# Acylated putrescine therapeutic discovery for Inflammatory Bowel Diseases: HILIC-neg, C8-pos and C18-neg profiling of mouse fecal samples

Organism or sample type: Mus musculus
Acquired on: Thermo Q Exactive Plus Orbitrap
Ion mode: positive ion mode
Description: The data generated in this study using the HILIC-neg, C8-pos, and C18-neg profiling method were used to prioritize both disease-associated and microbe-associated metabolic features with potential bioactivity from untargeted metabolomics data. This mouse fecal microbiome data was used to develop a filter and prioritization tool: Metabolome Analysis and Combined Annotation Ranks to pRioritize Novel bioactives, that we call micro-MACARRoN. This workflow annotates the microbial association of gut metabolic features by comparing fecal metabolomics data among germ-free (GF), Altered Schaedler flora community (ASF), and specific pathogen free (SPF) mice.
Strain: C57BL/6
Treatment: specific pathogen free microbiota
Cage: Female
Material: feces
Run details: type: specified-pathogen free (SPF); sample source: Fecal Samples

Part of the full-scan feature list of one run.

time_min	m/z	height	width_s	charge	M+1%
8.69	651.238	4.3e5	6	-	-
8.70	614.213	9.1e5	9	-	-
8.70	790.641	6.9e5	4	1	53
8.70	572.525	5.8e5	9	-	-
8.70	749.530	4.8e5	6	1	48
8.70	876.647	3.5e5	7	-	-
8.70	797.929	1.1e6	9	-	-
8.70	661.492	6.1e5	7	2	113
8.70	589.537	5.9e5	4	-	-
8.70	861.303	4.3e5	8	1	62
8.70	709.273	3.8e5	7	2	65
8.70	602.956	1.0e6	9	2	108
8.70	650.736	9.6e5	8	-	-
8.70	519.309	3.2e5	5	-	-
8.70	585.487	3.1e5	4	1	50
8.71	650.485	6.8e5	9	1	40
8.71	640.231	4.2e5	9	-	-
8.72	798.263	1.7e6	8	3	79
8.72	588.533	1.6e6	3	-	-
8.72	523.472	7.2e5	9	1	41
8.72	799.266	3.1e5	7	-	-
8.72	601.497	3.0e5	3	-	-
8.72	687.762	3.0e5	7	-	-
8.72	383.367	1.8e6	5	1	29
8.72	633.507	1.6e6	4	1	43
8.72	628.552	1.2e6	4	1	42
8.72	558.489	6.2e5	4	-	-
8.72	861.638	5.0e5	8	-	-
8.72	599.408	4.6e5	4	1	42
8.72	707.560	3.5e5	3	1	58
8.73	748.594	1.5e6	4	1	47
8.73	803.565	9.2e5	4	1	52
8.73	687.260	6.2e5	7	-	-
8.73	846.962	5.7e5	8	3	80
8.73	603.708	5.6e5	8	-	-
8.73	491.407	4.1e5	6	-	-
8.73	698.517	3.9e5	8	-	-
8.74	731.582	8.4e5	5	-	-
8.74	698.266	4.3e5	7	2	73
8.74	687.009	4.1e5	7	2	108
8.74	591.441	6.9e5	4	-	-
8.74	639.981	6.6e5	7	-	-
8.74	672.557	4.8e5	3	1	55
8.74	706.568	4.5e5	5	-	-
8.74	925.623	3.4e5	4	1	55
8.74	527.523	3.4e5	4	-	-
8.74	895.658	3.3e5	9	-	-
8.75	622.541	1.0e6	4	1	38
8.75	792.572	8.9e5	6	1	48
8.75	877.580	8.1e5	6	1	63
8.75	608.469	6.9e5	4	1	39
8.75	708.526	5.3e5	5	-	-
8.75	509.493	5.2e5	6	1	37
8.75	846.627	4.8e5	7	-	-
8.75	689.512	4.5e5	5	-	-
8.75	729.504	3.7e5	5	1	50
8.75	629.454	3.4e5	5	1	49
8.75	628.723	8.5e5	8	-	-
8.75	772.585	8.4e5	4	1	46
8.75	279.232	3.5e5	14	-	-
8.76	552.432	1.1e6	5	-	-
8.76	551.425	8.4e5	6	-	-
8.76	553.439	7.7e5	4	1	41
8.76	603.535	7.7e5	5	1	42
8.76	526.520	7.3e5	5	-	-
8.76	628.473	6.9e5	7	2	90
8.76	832.286	6.8e5	8	-	-
8.76	739.512	5.3e5	3	1	39
8.76	895.591	4.7e5	7	1	55
8.76	732.596	4.2e5	6	1	43
8.76	698.016	3.6e5	5	-	-
8.76	748.526	3.6e5	4	-	-
8.76	917.573	3.1e5	5	-	-
8.76	790.575	3.0e5	4	1	45
8.76	707.522	1.3e6	5	-	-
8.76	627.535	4.1e5	4	-	-
8.76	585.464	3.4e5	5	1	55
8.78	584.455	1.2e6	4	-	-
8.78	639.730	8.5e5	9	-	-
8.78	676.002	4.6e5	5	2	133
8.78	629.225	4.4e5	6	-	-
8.78	832.955	3.7e5	5	-	-
8.78	838.581	1.0e6	4	1	57
8.78	796.586	3.3e5	4	1	52
8.78	524.540	3.2e5	3	-	-
8.78	285.242	7.7e5	10	1	19
8.78	618.218	4.7e5	6	-	-
8.78	665.748	4.0e5	7	-	-
8.78	601.479	3.1e5	5	-	-
8.80	617.967	1.0e6	8	-	-
8.80	664.996	5.5e5	5	2	113
8.80	723.783	3.2e5	5	2	73
8.80	676.253	6.1e5	8	2	55
8.80	564.535	6.1e5	8	1	47
8.80	728.621	5.7e5	4	-	-
8.80	832.620	5.6e5	6	-	-
8.80	737.573	4.3e5	4	1	51
8.80	712.776	3.9e5	5	-	-
8.80	596.560	3.0e5	10	-	-
8.81	709.538	1.7e6	5	1	52
8.81	579.535	1.4e6	6	-	-
8.81	714.605	7.7e5	4	1	48
8.81	665.246	6.0e5	9	-	-
8.81	729.635	5.1e5	5	1	68
8.81	358.332	4.8e5	5	1	35
8.81	817.945	8.9e5	9	-	-
8.81	617.467	8.7e5	8	1	34
8.81	596.524	7.7e5	5	1	43
8.81	831.951	6.0e5	8	-	-
8.81	266.284	5.9e5	4	1	23
8.81	341.305	5.6e5	8	1	27
8.81	818.279	5.2e5	7	-	-
8.81	755.534	3.9e5	4	1	48
8.81	239.237	3.5e5	5	-	-
8.81	866.643	3.4e5	8	-	-
8.82	866.308	4.3e5	7	1	43
8.82	880.984	3.6e5	8	3	85
8.83	782.566	1.7e6	3	1	56
8.83	810.602	1.4e6	6	1	53
8.83	742.575	7.7e5	4	1	73
8.83	660.578	6.1e5	6	-	-
8.83	617.717	1.1e6	8	-	-
8.83	665.533	8.8e5	6	1	43
8.83	817.276	8.2e5	8	3	134
8.83	653.990	5.9e5	6	2	106
8.83	702.022	3.9e5	8	-	-
8.83	533.456	3.6e5	7	1	40
8.83	700.528	3.2e5	5	-	-
8.83	435.351	3.1e5	3	1	35
8.84	654.240	8.2e5	7	2	52
8.84	580.537	6.2e5	6	1	25
8.84	880.651	3.7e5	4	-	-
8.84	805.580	3.3e5	3	1	37
8.84	528.499	4.5e5	7	-	-
8.84	701.769	4.3e5	6	2	65
8.85	758.608	5.0e5	9	-	-
8.85	658.540	4.4e5	4	1	43
8.86	851.634	5.1e5	7	-	-
8.86	716.617	3.0e5	4	1	58
8.86	599.503	1.7e6	4	1	46
8.86	566.551	1.4e6	3	1	38
8.86	809.602	3.6e5	3	-	-
8.86	366.139	3.3e5	7	-	-
8.87	675.567	1.5e6	5	1	50
8.87	678.545	5.7e5	4	-	-
8.87	865.973	3.6e5	6	-	-
8.87	692.404	3.0e5	3	-	-
8.87	851.969	4.6e5	6	-	-
8.87	548.540	4.6e5	3	1	45
8.87	701.465	2.9e5	4	-	-
8.88	642.981	6.7e5	5	2	92
8.88	836.625	5.1e5	6	3	157
8.88	690.514	3.8e5	10	-	-
8.88	886.579	3.6e5	4	1	49
8.88	643.233	6.9e5	9	2	56
8.88	679.756	6.1e5	7	1	25
8.88	690.764	5.5e5	6	-	-
8.88	632.728	4.3e5	7	-	-
8.88	653.550	3.1e5	6	1	40
8.88	676.606	3.0e5	5	-	-
8.89	514.519	3.4e5	4	1	40
8.89	852.302	3.3e5	7	-	-
8.89	631.976	8.3e5	9	1	31
8.90	755.519	5.3e5	5	-	-
8.90	733.538	1.5e6	5	1	51
8.90	632.227	1.0e6	9	-	-
8.90	423.399	5.2e5	4	1	38
8.90	691.015	4.4e5	7	-	-
8.90	716.530	4.4e5	5	-	-
8.90	866.603	4.3e5	4	-	-
8.90	581.449	3.7e5	5	-	-
8.90	772.629	5.3e5	3	-	-
8.90	679.506	4.4e5	5	1	29
8.90	842.672	4.2e5	4	1	57
8.90	748.585	3.3e5	5	-	-
8.90	585.437	3.0e5	1	-	-
8.91	589.480	1.1e6	4	1	39
8.91	681.564	8.4e5	4	1	47
8.91	715.526	5.1e5	5	-	-
8.91	794.611	4.5e5	7	-	-
8.91	598.541	3.6e5	4	1	47
8.91	851.299	3.3e5	7	-	-
8.92	547.509	5.9e5	4	-	-
8.92	680.007	4.9e5	6	-	-
8.93	537.488	1.0e6	8	1	41
8.93	587.501	5.2e5	5	-	-
8.93	669.002	4.4e5	6	-	-
8.94	834.601	4.7e5	4	-	-
8.94	885.656	3.1e5	7	3	112
8.94	586.541	1.0e6	5	1	43
8.94	751.565	9.3e5	6	-	-
8.94	613.423	4.4e5	5	-	-
8.94	593.455	3.5e5	4	1	33
8.94	601.423	1.0e6	6	1	41
8.94	668.751	5.6e5	7	-	-
8.94	668.499	4.8e5	6	-	-
8.94	385.383	4.1e5	7	1	33
8.94	792.591	3.5e5	5	1	67
8.94	705.274	3.1e5	8	-	-
8.95	762.612	6.5e5	5	1	42
